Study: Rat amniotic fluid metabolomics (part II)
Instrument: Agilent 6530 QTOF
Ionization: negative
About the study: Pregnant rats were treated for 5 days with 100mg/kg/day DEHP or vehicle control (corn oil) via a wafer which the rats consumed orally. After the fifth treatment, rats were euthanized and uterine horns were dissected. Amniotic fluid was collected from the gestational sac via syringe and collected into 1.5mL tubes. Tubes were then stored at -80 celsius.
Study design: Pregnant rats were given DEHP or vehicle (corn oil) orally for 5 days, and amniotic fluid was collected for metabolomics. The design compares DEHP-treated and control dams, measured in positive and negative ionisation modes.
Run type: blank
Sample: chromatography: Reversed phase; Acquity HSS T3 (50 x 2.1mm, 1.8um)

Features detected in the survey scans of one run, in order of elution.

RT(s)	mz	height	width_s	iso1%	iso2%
1341	423.311	1.9e3	3	-	-
1341	337.242	1.8e3	3	-	-
1341	886.614	1.6e3	4	63	-
1341	832.279	1.5e3	5	-	-
1342	409.297	8.4e3	6	27	-
1342	984.688	2.8e3	8	68	-
1342	910.615	2.0e3	7	58	-
1342	511.392	1.9e3	5	-	-
1342	652.293	1.1e4	6	-	-
1342	635.338	8.6e3	5	24	-
1342	696.304	7.7e3	5	38	12
1342	638.278	6.8e3	6	-	-
1342	453.342	3.0e3	6	-	-
1342	417.286	1.5e3	4	-	-
1343	528.310	6.0e3	3	-	-
1343	527.392	4.8e3	3	-	-
1343	421.295	2.3e3	10	-	-
1343	528.388	2.2e3	6	-	-
1343	421.202	1.0e4	3	30	-
1343	437.327	7.3e3	8	30	-
1343	546.283	7.3e3	3	32	13
1343	400.214	3.2e3	2	-	-
1343	134.865	2.4e3	8	-	-
1344	353.268	6.8e3	7	24	10
1344	653.297	5.1e3	6	34	-
1344	351.254	5.0e3	3	-	-
1344	275.200	4.2e3	3	-	-
1344	764.291	3.1e3	6	37	-
1344	639.280	2.8e3	5	-	-
1344	714.275	2.0e3	5	32	42
1344	447.312	8.0e3	5	31	-
1344	702.322	4.5e3	7	35	-
1344	415.279	2.0e3	6	-	-
1345	624.307	3.7e3	7	-	-
1345	603.500	2.2e3	3	-	-
1345	423.307	2.2e3	4	-	-
1345	312.252	1.9e3	3	-	-
1345	315.200	1.7e3	5	-	-
1345	608.312	1.6e3	3	-	-
1345	333.223	1.5e3	3	-	-
1345	792.574	6.0e3	3	44	-
1345	912.630	3.2e3	4	41	26
1345	832.518	2.7e3	8	52	29
1345	626.296	2.4e3	6	-	-
1345	818.583	2.0e3	3	-	-
1345	640.286	2.0e3	6	-	-
1345	967.004	1.7e3	337	-	-
1346	356.130	1.0e4	4	-	-
1346	339.216	8.8e3	4	20	-
1346	354.150	6.8e3	3	39	-
1346	547.321	2.8e3	4	-	-
1346	988.707	2.6e3	5	64	48
1346	878.511	2.3e3	3	47	-
1346	625.321	1.5e3	4	-	-
1346	573.491	1.0e4	4	45	12
1346	559.475	9.7e3	4	42	-
1346	739.540	7.3e3	3	50	53
1346	582.358	6.9e3	3	49	-
1346	400.160	4.4e3	3	-	-
1346	344.279	3.6e3	3	-	-
1346	816.538	3.4e3	4	58	-
1346	414.137	2.6e3	4	-	-
1346	334.250	2.5e3	3	-	-
1346	560.334	2.3e3	2	-	-
1346	307.204	1.8e3	4	-	-
1346	764.555	1.7e3	2	63	-
1347	357.156	8.8e3	3	-	-
1347	514.308	8.2e3	3	-	-
1347	706.540	4.7e3	2	46	-
1347	348.099	4.6e3	3	-	-
1347	285.161	4.5e3	3	-	-
1347	342.150	4.2e3	4	32	-
1347	957.634	4.0e3	3	74	-
1347	515.318	2.8e3	2	-	-
1347	372.126	2.7e3	3	-	-
1347	579.393	2.6e3	4	-	-
1347	608.339	2.5e3	3	-	-
1347	365.104	2.3e3	4	-	-
1347	493.362	2.1e3	3	-	-
1347	373.130	2.0e3	3	-	-
1347	337.209	2.0e3	2	-	-
1347	287.159	2.0e3	3	-	-
1347	363.105	1.8e3	4	-	-
1347	789.546	1.7e3	3	-	-
1347	323.190	1.7e3	3	-	-
1347	978.697	1.5e3	4	-	-
1347	279.165	1.5e3	5	-	-
1347	375.133	5.5e3	4	-	-
1347	636.377	3.9e3	4	-	-
1347	413.322	3.8e3	3	-	-
1347	607.351	3.5e3	5	-	-
1347	516.307	3.2e3	3	-	-
1347	187.099	2.8e3	2	-	-
1347	915.623	2.2e3	2	58	-
1347	403.285	2.1e3	14	-	-
1347	355.073	1.8e3	3	-	-
1347	962.688	1.8e3	4	83	48
1347	171.102	1.8e3	3	-	-
1347	367.101	1.7e3	4	-	-
1348	399.275	1.0e4	3	30	-
